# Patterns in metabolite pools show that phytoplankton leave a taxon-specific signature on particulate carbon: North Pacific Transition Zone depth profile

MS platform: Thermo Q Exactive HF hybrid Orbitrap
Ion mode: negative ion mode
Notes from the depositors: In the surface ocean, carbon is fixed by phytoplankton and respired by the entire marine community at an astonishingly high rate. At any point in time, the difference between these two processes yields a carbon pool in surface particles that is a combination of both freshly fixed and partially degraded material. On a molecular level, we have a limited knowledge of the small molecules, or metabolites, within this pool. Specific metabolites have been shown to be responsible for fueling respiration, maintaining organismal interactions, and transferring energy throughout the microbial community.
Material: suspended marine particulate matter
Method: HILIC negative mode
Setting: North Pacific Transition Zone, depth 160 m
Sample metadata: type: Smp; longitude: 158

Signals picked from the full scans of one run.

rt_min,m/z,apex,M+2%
10.58,128.516,3.5e4,-
10.58,95.024,3.1e4,-
10.58,84.990,2.9e4,-
10.59,60.983,1.1e5,-
10.59,96.921,8.1e4,-
10.61,103.998,3.3e4,-
10.61,218.854,2.7e4,-
10.61,150.853,2.3e4,-
10.63,68.995,2.8e4,-
10.63,173.046,2.4e4,-
10.63,170.833,1.7e4,-
10.64,92.959,4.4e5,-
10.64,252.833,4.5e4,-
10.64,96.723,4.5e4,-
10.64,248.839,4.3e4,-
10.64,97.215,3.8e4,-
10.64,105.045,3.6e4,-
10.66,156.912,6.2e4,-
10.66,141.918,3.0e4,-
10.66,162.893,2.9e4,-
10.66,135.920,2.4e4,-
10.66,319.242,1.8e4,-
10.69,61.001,6.3e4,-
10.69,130.504,3.4e4,-
10.72,302.035,2.2e4,-
10.73,210.840,9.5e4,-
10.73,143.034,2.8e4,-
10.73,237.125,2.7e4,-
10.73,182.943,2.4e4,-
10.73,68.995,2.1e4,-
10.77,111.929,2.5e4,-
10.78,95.985,3.1e4,-
10.78,98.024,3.1e4,-
10.80,131.998,1.7e4,-
10.81,127.897,1.1e5,-
10.81,99.008,2.9e4,-
10.81,167.013,2.5e4,-
10.83,125.899,2.8e5,-
10.83,148.856,2.5e4,-
10.84,466.984,2.1e5,-
